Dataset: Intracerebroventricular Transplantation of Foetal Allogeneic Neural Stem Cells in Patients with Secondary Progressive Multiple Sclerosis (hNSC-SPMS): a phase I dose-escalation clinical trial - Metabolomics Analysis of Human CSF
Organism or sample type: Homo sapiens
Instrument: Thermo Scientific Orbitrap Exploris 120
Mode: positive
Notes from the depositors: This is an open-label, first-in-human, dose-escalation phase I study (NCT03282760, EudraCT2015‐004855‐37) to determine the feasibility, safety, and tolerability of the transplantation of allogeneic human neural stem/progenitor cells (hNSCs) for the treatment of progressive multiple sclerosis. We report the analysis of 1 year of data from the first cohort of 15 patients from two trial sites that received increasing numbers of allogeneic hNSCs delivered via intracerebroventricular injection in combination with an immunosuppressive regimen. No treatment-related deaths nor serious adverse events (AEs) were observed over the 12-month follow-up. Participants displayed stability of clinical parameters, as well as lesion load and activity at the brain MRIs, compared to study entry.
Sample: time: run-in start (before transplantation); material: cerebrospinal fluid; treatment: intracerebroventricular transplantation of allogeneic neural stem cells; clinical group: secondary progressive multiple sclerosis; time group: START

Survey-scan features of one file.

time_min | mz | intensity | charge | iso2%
2.49 | 304.8944 | 6.0e4 | - | -
2.49 | 474.9402 | 5.8e4 | - | -
2.49 | 836.1995 | 5.5e4 | 1 | -
2.49 | 840.1575 | 5.3e4 | - | -
2.49 | 927.2497 | 5.0e4 | - | -
2.49 | 248.1700 | 4.8e4 | - | -
2.49 | 153.1386 | 4.6e4 | - | -
2.50 | 427.2667 | 1.9e5 | 1 | -
2.50 | 390.1110 | 9.0e4 | - | -
2.50 | 269.2084 | 7.1e4 | - | -
2.50 | 414.0905 | 7.0e4 | - | -
2.50 | 495.2545 | 6.0e4 | - | -
2.50 | 406.1385 | 4.4e4 | - | -
2.50 | 523.1829 | 1.6e5 | - | -
2.50 | 630.1922 | 6.7e4 | - | -
2.50 | 522.1500 | 5.2e4 | - | -
2.51 | 510.3452 | 1.3e5 | 2 | -
2.51 | 283.2243 | 1.2e5 | - | -
2.51 | 841.1555 | 7.9e4 | - | -
2.51 | 391.1086 | 6.9e4 | - | -
2.51 | 103.9555 | 6.8e5 | - | -
2.51 | 105.9537 | 3.3e5 | - | -
2.51 | 158.0964 | 1.1e5 | - | -
2.51 | 110.5219 | 8.3e4 | - | -
2.51 | 88.0758 | 6.3e4 | - | -
2.51 | 367.2457 | 5.0e4 | - | -
2.51 | 926.2495 | 4.9e4 | - | -
2.52 | 633.1506 | 4.5e5 | - | -
2.52 | 593.1580 | 1.2e5 | 1 | 31
2.52 | 629.1957 | 1.0e5 | - | -
2.52 | 507.8675 | 1.0e5 | 2 | -
2.52 | 383.2042 | 7.2e4 | - | -
2.52 | 711.1290 | 3.3e5 | 1 | 43
2.52 | 130.1591 | 1.9e5 | - | -
2.52 | 612.2001 | 1.6e5 | 1 | 38
2.52 | 501.1080 | 7.8e4 | - | -
2.52 | 706.1739 | 7.2e4 | - | -
2.52 | 399.2718 | 7.1e4 | - | -
2.52 | 636.1481 | 6.4e4 | 1 | -
2.52 | 80.0495 | 5.5e5 | - | -
2.52 | 561.1289 | 1.1e5 | - | -
2.52 | 184.9855 | 9.8e4 | - | -
2.52 | 617.1554 | 8.6e4 | 1 | -
2.52 | 542.9278 | 4.7e4 | - | -
2.53 | 449.0788 | 2.1e5 | 1 | 22
2.53 | 431.0681 | 2.0e5 | 1 | 26
2.53 | 471.0607 | 1.5e5 | 1 | 17
2.53 | 554.1762 | 1.2e5 | - | -
2.53 | 147.9774 | 9.9e4 | - | -
2.53 | 595.3820 | 5.7e4 | - | -
2.53 | 503.3558 | 5.0e4 | - | -
2.53 | 486.3561 | 4.6e4 | - | -
2.53 | 796.0771 | 4.5e4 | - | -
2.53 | 123.9645 | 6.9e5 | - | -
2.53 | 135.0029 | 1.5e5 | - | -
2.53 | 621.0779 | 1.1e5 | 1 | 45
2.53 | 624.8475 | 5.5e4 | - | -
2.54 | 103.9555 | 6.3e5 | - | -
2.54 | 781.1882 | 2.4e5 | 1 | -
2.54 | 551.3559 | 8.7e4 | 1 | -
2.54 | 261.1309 | 6.7e4 | - | -
2.54 | 499.9050 | 6.1e4 | - | -
2.54 | 561.1110 | 5.6e5 | 1 | 25
2.54 | 651.1250 | 1.0e5 | 1 | 62
2.54 | 170.0964 | 9.8e4 | - | -
2.54 | 485.8545 | 8.6e4 | - | -
2.55 | 113.0711 | 3.9e5 | - | -
2.55 | 285.2425 | 3.9e5 | - | -
2.55 | 303.2530 | 3.7e5 | 1 | -
2.55 | 124.0870 | 3.1e5 | - | -
2.55 | 83.0605 | 2.3e5 | - | -
2.55 | 507.3295 | 1.4e5 | 1 | -
2.55 | 695.4134 | 1.3e5 | - | -
2.55 | 688.1619 | 1.2e5 | 1 | 43
2.55 | 783.1670 | 1.2e5 | 1 | 54
2.55 | 488.3320 | 1.1e5 | 2 | -
2.55 | 776.2328 | 1.1e5 | 1 | 48
2.55 | 693.1176 | 1.1e5 | 1 | 54
2.55 | 329.1596 | 7.6e4 | - | -
2.55 | 100.0759 | 7.2e4 | - | -
2.55 | 220.1162 | 5.6e4 | - | -
2.55 | 271.2268 | 4.3e4 | - | -
2.55 | 618.1018 | 4.3e5 | 1 | 29
2.55 | 623.0572 | 3.4e5 | 1 | -
2.55 | 419.2770 | 2.9e5 | 1 | -
2.55 | 463.3032 | 2.2e5 | 1 | -
2.55 | 691.0446 | 2.0e5 | 1 | 36
2.55 | 713.0266 | 8.9e4 | 1 | -
2.55 | 645.0392 | 7.1e4 | - | -
2.56 | 103.9555 | 6.0e5 | - | -
2.56 | 375.2507 | 2.0e5 | 1 | -
2.56 | 373.2948 | 5.5e4 | - | -
2.56 | 363.2507 | 1.7e5 | - | -
2.56 | 637.1093 | 1.4e5 | 1 | 28
2.56 | 493.0427 | 1.2e5 | - | -
2.56 | 523.1827 | 5.2e4 | - | -
2.56 | 692.8357 | 4.8e4 | - | -
2.56 | 539.0481 | 1.3e5 | - | -
2.56 | 854.2291 | 8.9e4 | - | -
2.56 | 632.1538 | 7.2e4 | - | -
2.56 | 359.3156 | 4.3e4 | - | -
2.57 | 459.3295 | 8.2e4 | - | -
2.57 | 415.3033 | 2.9e5 | - | -
2.57 | 225.0430 | 1.7e5 | - | -
2.57 | 443.2399 | 1.4e5 | - | -
2.58 | 150.0444 | 3.1e5 | - | -
2.58 | 207.0327 | 2.7e5 | - | -
2.58 | 517.0502 | 2.2e5 | - | -
2.58 | 301.0587 | 2.1e5 | - | -
2.58 | 282.0510 | 1.8e5 | - | -
2.58 | 226.0602 | 1.2e5 | - | -
2.58 | 782.5677 | 7.4e5 | - | -
2.58 | 168.0550 | 6.5e5 | - | -
2.58 | 543.0722 | 5.0e5 | - | -
2.58 | 270.9778 | 3.0e5 | - | -
2.58 | 174.0401 | 2.8e5 | - | -
2.58 | 151.0417 | 2.2e5 | - | -
2.58 | 283.0481 | 1.6e5 | - | -
2.58 | 242.0738 | 1.5e5 | - | -
2.58 | 82.0481 | 1.3e5 | - | -
2.58 | 469.0826 | 1.2e5 | - | -
2.58 | 851.5570 | 1.1e5 | - | -
2.58 | 150.1278 | 9.8e4 | - | -
2.59 | 355.0700 | 7.9e5 | 1 | 40
2.59 | 322.0778 | 7.6e5 | - | -
2.59 | 327.2507 | 7.3e5 | - | -
2.59 | 508.1892 | 5.7e5 | 1 | -
2.59 | 484.1504 | 4.9e5 | - | -
2.59 | 177.0398 | 4.9e5 | - | -
2.59 | 713.1074 | 4.1e5 | 1 | -
2.59 | 300.0611 | 3.8e5 | - | -
2.59 | 73.0465 | 3.7e5 | - | -
2.59 | 207.0331 | 2.9e5 | - | -
2.59 | 264.0903 | 2.8e5 | - | -
2.59 | 621.0880 | 2.4e5 | - | -
2.59 | 838.8389 | 2.1e5 | - | -
2.59 | 359.0283 | 1.8e5 | - | -
2.59 | 338.1092 | 1.7e5 | - | -
2.59 | 809.0845 | 1.5e5 | - | -
2.59 | 341.2664 | 1.5e5 | - | -
2.59 | 879.1673 | 1.4e5 | - | -
2.59 | 784.5749 | 1.4e5 | - | -
2.59 | 147.0663 | 1.4e5 | - | -
2.59 | 382.0447 | 1.3e5 | - | -
2.59 | 243.0713 | 1.2e5 | - | -
2.59 | 375.0951 | 1.2e5 | - | -
2.59 | 284.3313 | 1.2e5 | - | -
2.59 | 228.9557 | 1.1e5 | - | -
2.59 | 762.5920 | 1.1e5 | - | -
2.59 | 207.0868 | 1.1e5 | - | -
2.59 | 835.6667 | 1.0e5 | - | -
2.59 | 881.1673 | 1.0e5 | - | -
2.59 | 835.6022 | 1.0e5 | - | -
2.59 | 249.0585 | 9.6e4 | - | -
2.59 | 147.0643 | 1.9e5 | - | -
2.59 | 207.0287 | 1.6e5 | - | -
2.60 | 566.8891 | 6.4e5 | - | -
2.60 | 931.2048 | 5.8e5 | 1 | 59
2.60 | 917.1529 | 5.0e5 | 1 | 74
2.60 | 632.1535 | 3.1e5 | - | -
2.60 | 140.0682 | 3.0e5 | - | -
2.60 | 437.1939 | 1.5e5 | - | -
2.60 | 770.8516 | 1.4e5 | - | -
2.60 | 488.8726 | 1.1e5 | - | -
2.60 | 116.1435 | 6.2e4 | - | -
2.60 | 852.2310 | 5.3e5 | 1 | 54
2.60 | 103.9555 | 5.1e5 | - | -
2.60 | 303.2530 | 3.0e5 | - | -
2.60 | 285.2425 | 2.0e5 | - | -
2.60 | 220.1162 | 1.1e5 | - | -
2.61 | 561.1110 | 4.5e5 | 1 | -
2.61 | 788.6133 | 1.1e5 | - | -
2.61 | 927.2500 | 8.1e4 | - | -
2.61 | 270.2792 | 5.4e5 | - | -
2.61 | 513.1077 | 5.1e4 | - | -
2.61 | 123.9645 | 7.4e5 | - | -
2.61 | 103.9555 | 6.5e5 | - | -
2.61 | 705.2118 | 1.6e5 | 1 | -
2.61 | 693.4764 | 1.0e5 | - | -
2.61 | 184.9855 | 7.4e4 | - | -
2.61 | 505.0874 | 5.0e4 | - | -
2.61 | 271.2268 | 4.4e4 | - | -
2.61 | 542.9278 | 4.3e4 | - | -
2.61 | 747.1533 | 4.3e4 | - | -
2.62 | 545.0797 | 4.8e5 | 1 | 23
2.62 | 649.4505 | 2.0e5 | 1 | -
2.62 | 540.1244 | 1.7e5 | 1 | -
2.62 | 644.4948 | 1.6e5 | - | -
2.62 | 914.1964 | 1.1e5 | 1 | -
2.62 | 723.1432 | 8.6e4 | - | -
2.62 | 499.9048 | 8.4e4 | - | -
2.62 | 523.0976 | 7.8e4 | - | -
2.62 | 745.1549 | 7.8e4 | - | -
2.62 | 112.0181 | 6.9e4 | - | -
2.62 | 692.8354 | 5.6e4 | - | -
2.62 | 679.4186 | 2.3e5 | 1 | -
2.62 | 657.1119 | 1.6e5 | 1 | -
2.62 | 521.1182 | 1.1e5 | 1 | -
2.62 | 88.1122 | 8.9e4 | - | -
2.62 | 199.1693 | 6.7e4 | - | -
2.62 | 674.4629 | 6.4e4 | - | -
2.62 | 629.0987 | 5.3e4 | - | -
2.62 | 573.1496 | 5.3e4 | - | -
2.63 | 355.0699 | 7.7e5 | - | -
2.63 | 711.1282 | 6.3e5 | 1 | 39
2.63 | 83.0605 | 5.9e5 | - | -
2.63 | 113.0711 | 5.7e5 | - | -
2.63 | 613.1479 | 5.4e5 | 1 | 31
2.63 | 605.4241 | 3.8e5 | 1 | -
2.63 | 783.1673 | 3.5e5 | 1 | 59
2.63 | 600.4685 | 3.0e5 | 1 | -
2.63 | 373.0806 | 2.4e5 | - | -
2.63 | 651.1042 | 2.1e5 | 1 | -
2.63 | 706.1728 | 1.6e5 | - | -
2.63 | 658.2058 | 1.5e5 | - | -
2.63 | 778.2122 | 1.4e5 | 1 | 40
2.63 | 357.0671 | 1.3e5 | - | -
2.63 | 158.0964 | 1.2e5 | - | -
2.63 | 447.1007 | 1.0e5 | - | -
2.63 | 835.1239 | 9.5e4 | 1 | 66
2.63 | 225.0429 | 9.1e4 | - | -
2.63 | 572.1505 | 7.8e4 | - | -
2.63 | 712.1659 | 5.6e4 | - | -
2.63 | 232.1696 | 5.5e4 | - | -
2.63 | 538.1816 | 5.2e4 | - | -
2.63 | 105.9536 | 3.2e5 | - | -
2.63 | 554.1764 | 1.9e5 | 1 | 24
2.63 | 912.1977 | 1.5e5 | 1 | -
2.63 | 649.1248 | 1.0e5 | 1 | 43
2.63 | 217.1047 | 8.0e4 | - | -
2.63 | 593.1581 | 7.5e4 | - | -
2.63 | 763.1810 | 7.0e4 | - | -
2.63 | 367.2456 | 4.4e4 | - | -
2.64 | 124.0870 | 6.6e5 | - | -
2.64 | 87.0918 | 2.0e5 | - | -
2.64 | 423.3083 | 1.7e5 | 1 | -
2.64 | 105.0425 | 6.9e4 | - | -
2.64 | 746.1549 | 5.3e4 | - | -
2.64 | 611.1685 | 5.3e4 | - | -
2.64 | 656.2266 | 5.2e4 | - | -
2.64 | 700.3145 | 4.0e5 | 1 | -
2.64 | 637.1096 | 3.0e5 | 1 | 33
2.64 | 713.1073 | 2.9e5 | - | -
2.64 | 682.3638 | 2.0e5 | 1 | -
2.64 | 632.1538 | 1.2e5 | - | -
2.64 | 863.2503 | 9.4e4 | - | -
2.64 | 154.9902 | 9.3e4 | - | -
2.64 | 577.1055 | 7.3e4 | - | -
2.64 | 716.1044 | 5.0e4 | - | -
2.64 | 579.1052 | 4.8e4 | - | -
2.65 | 561.3976 | 7.4e5 | 1 | 7
2.65 | 556.4422 | 4.7e5 | 1 | -
2.65 | 727.2754 | 4.4e5 | 1 | -
2.65 | 795.2627 | 1.1e5 | - | -
2.65 | 710.3949 | 8.9e4 | - | -
2.65 | 768.1367 | 7.2e4 | 1 | -
2.65 | 623.0751 | 4.9e4 | - | -
2.65 | 680.3479 | 4.6e4 | - | -
2.65 | 512.4160 | 6.2e5 | 1 | 8
2.65 | 147.9774 | 1.2e5 | - | -
2.65 | 767.1365 | 9.1e4 | - | -
2.66 | 145.9792 | 2.1e5 | - | -
2.66 | 762.1809 | 9.3e4 | - | -
2.66 | 468.3897 | 6.1e5 | 1 | -
2.66 | 613.1480 | 4.4e5 | 1 | -
2.66 | 651.1039 | 4.1e5 | 1 | 40
2.66 | 657.1121 | 2.5e5 | 1 | 39
2.66 | 658.2057 | 1.9e5 | 1 | 45
2.66 | 764.1791 | 5.3e4 | - | -
2.66 | 430.3222 | 4.8e5 | 1 | -
2.66 | 633.1156 | 6.0e4 | 1 | -
2.66 | 587.4648 | 5.4e4 | 1 | -
2.66 | 628.1589 | 4.6e4 | 1 | -
2.67 | 102.1279 | 2.6e5 | - | -
2.67 | 435.2026 | 7.5e4 | - | -
2.67 | 248.1700 | 5.0e4 | - | -
2.67 | 284.9102 | 4.6e4 | - | -
2.67 | 424.3635 | 3.9e5 | 1 | -
2.67 | 380.3371 | 2.4e5 | 1 | -
2.67 | 531.2744 | 2.1e5 | 1 | -
2.67 | 475.3517 | 7.8e4 | - | -
2.67 | 363.3106 | 7.1e4 | - | -
2.67 | 576.3324 | 5.3e4 | - | -
2.67 | 760.8227 | 4.3e4 | - | -
2.68 | 545.0796 | 6.9e5 | 1 | 24
2.68 | 713.1073 | 5.1e5 | 1 | 39
2.68 | 427.3031 | 4.6e5 | 1 | -
2.68 | 548.3010 | 2.3e5 | 1 | -
2.68 | 708.1515 | 2.1e5 | - | -
2.68 | 540.1242 | 1.2e5 | - | -
2.68 | 569.2302 | 9.1e4 | - | -
2.68 | 391.1763 | 7.2e4 | - | -
2.68 | 763.0841 | 5.9e5 | 1 | 42
2.68 | 655.1043 | 1.4e5 | 1 | -
2.68 | 690.1413 | 1.4e5 | 1 | 43
2.68 | 717.0787 | 9.4e4 | - | -
2.69 | 135.0030 | 5.1e5 | - | -
2.69 | 621.0776 | 1.7e5 | 1 | -
2.69 | 691.3140 | 1.2e5 | - | -
2.69 | 785.0659 | 1.0e5 | 1 | -
2.69 | 696.0970 | 5.5e4 | - | -
2.69 | 427.2456 | 3.6e5 | 1 | -
2.69 | 171.9430 | 2.3e5 | - | -
2.69 | 561.1110 | 1.7e5 | 1 | -
2.69 | 773.0739 | 1.7e5 | 1 | 53
2.69 | 314.1126 | 1.4e5 | - | -
2.69 | 397.2925 | 1.1e5 | - | -
2.69 | 173.9412 | 7.9e4 | - | -
2.69 | 213.1417 | 7.8e4 | - | -
2.69 | 282.0506 | 7.5e4 | - | -
2.69 | 115.0731 | 6.3e4 | - | -
2.69 | 768.1178 | 4.4e4 | - | -
2.70 | 403.2328 | 7.7e5 | 1 | -
2.70 | 322.0777 | 6.0e5 | - | -
2.70 | 281.0511 | 5.7e5 | - | -
2.70 | 316.0920 | 3.2e5 | - | -
2.70 | 300.0609 | 3.0e5 | - | -
2.70 | 301.0585 | 2.2e5 | - | -
2.70 | 337.1290 | 2.1e5 | - | -
2.70 | 338.1266 | 1.7e5 | - | -
2.70 | 499.1286 | 1.3e5 | 1 | -
2.70 | 264.0902 | 1.2e5 | - | -
2.70 | 329.1596 | 1.2e5 | - | -
2.70 | 338.1090 | 9.7e4 | - | -
2.70 | 323.0767 | 8.5e4 | - | -
2.70 | 324.0747 | 8.0e4 | - | -
2.70 | 283.0481 | 8.0e4 | - | -
2.70 | 335.0958 | 6.4e4 | - | -
2.70 | 271.2268 | 5.5e4 | - | -
2.70 | 151.0976 | 5.1e4 | - | -
2.70 | 341.2663 | 5.8e5 | 1 | -
2.70 | 702.8640 | 2.3e5 | - | -
2.70 | 608.8772 | 2.0e5 | - | -
2.70 | 795.5754 | 1.0e5 | 1 | 28
2.70 | 570.1712 | 4.1e5 | 1 | -
2.70 | 521.1184 | 1.5e5 | - | -
2.70 | 523.0978 | 7.0e4 | - | -
2.70 | 373.0806 | 6.7e4 | - | -
2.70 | 422.8821 | 4.5e4 | - | -
2.70 | 199.1805 | 4.3e4 | - | -
2.71 | 124.0871 | 7.8e5 | - | -
2.71 | 87.0918 | 3.2e5 | - | -
2.71 | 636.1305 | 2.9e5 | - | -
2.71 | 505.0872 | 2.1e5 | 1 | 24
2.71 | 101.0712 | 1.5e5 | - | -
2.71 | 101.1075 | 5.8e4 | - | -
2.71 | 165.1135 | 5.8e4 | - | -
2.71 | 598.2030 | 4.4e4 | - | -
2.71 | 597.2017 | 5.5e4 | - | -
2.71 | 636.1490 | 4.9e4 | - | -
2.72 | 763.0840 | 5.1e5 | 1 | 42
2.72 | 105.9537 | 2.7e5 | - | -
2.72 | 403.1275 | 2.3e5 | 1 | -
2.72 | 861.1809 | 2.2e5 | - | -
2.72 | 655.1043 | 1.8e5 | 1 | 38
2.72 | 420.1541 | 1.0e5 | - | -
2.72 | 840.1581 | 1.8e5 | 1 | 72
2.72 | 690.1411 | 1.4e5 | 1 | 42
2.72 | 695.0969 | 9.4e4 | - | -
2.72 | 697.0944 | 4.5e4 | - | -
2.72 | 718.0788 | 4.3e4 | - | -
2.73 | 845.1135 | 4.1e5 | 1 | 53
2.73 | 170.0964 | 1.0e5 | - | -
2.73 | 429.2612 | 5.6e4 | - | -
2.73 | 925.1728 | 4.8e4 | - | -
2.73 | 821.1912 | 4.2e4 | - | -
2.73 | 397.2925 | 7.8e4 | - | -
2.73 | 880.2597 | 7.1e4 | 1 | 65
2.74 | 113.0711 | 6.6e5 | - | -
2.74 | 124.0870 | 4.7e5 | - | -
2.74 | 83.0605 | 4.1e5 | - | -
2.74 | 87.0918 | 2.5e5 | - | -
2.74 | 817.1934 | 2.1e5 | 1 | -
2.74 | 336.3109 | 1.1e5 | - | -
2.74 | 319.2843 | 8.0e4 | - | -
2.74 | 110.5217 | 4.4e4 | - | -
2.74 | 387.3106 | 8.3e4 | - | -
2.74 | 171.1492 | 8.3e4 | - | -
2.74 | 495.2906 | 7.4e4 | - | -
2.75 | 247.1666 | 3.8e5 | - | -
2.75 | 105.9537 | 2.8e5 | - | -
2.75 | 707.4921 | 6.3e4 | - | -
2.75 | 820.1913 | 6.2e4 | - | -
2.75 | 103.9555 | 5.5e5 | - | -
2.75 | 862.1809 | 1.1e5 | 1 | -
2.75 | 507.0948 | 6.8e4 | - | -
2.75 | 80.0495 | 7.6e5 | - | -
2.75 | 69.0447 | 1.6e5 | - | -
2.76 | 118.0864 | 2.2e5 | - | -
2.76 | 785.1466 | 2.2e5 | 1 | 50
2.76 | 782.1890 | 8.0e4 | - | -
2.76 | 304.2999 | 6.8e4 | - | -
2.76 | 103.9556 | 5.5e5 | - | -
2.76 | 297.2400 | 4.4e5 | 1 | -
2.76 | 871.1809 | 3.7e5 | - | -
2.76 | 663.4660 | 1.2e5 | - | -
2.76 | 658.5105 | 9.4e4 | 1 | -
2.76 | 799.1625 | 8.1e4 | 1 | 54
2.76 | 780.1908 | 8.0e4 | - | -
2.76 | 616.1225 | 5.5e4 | 1 | -
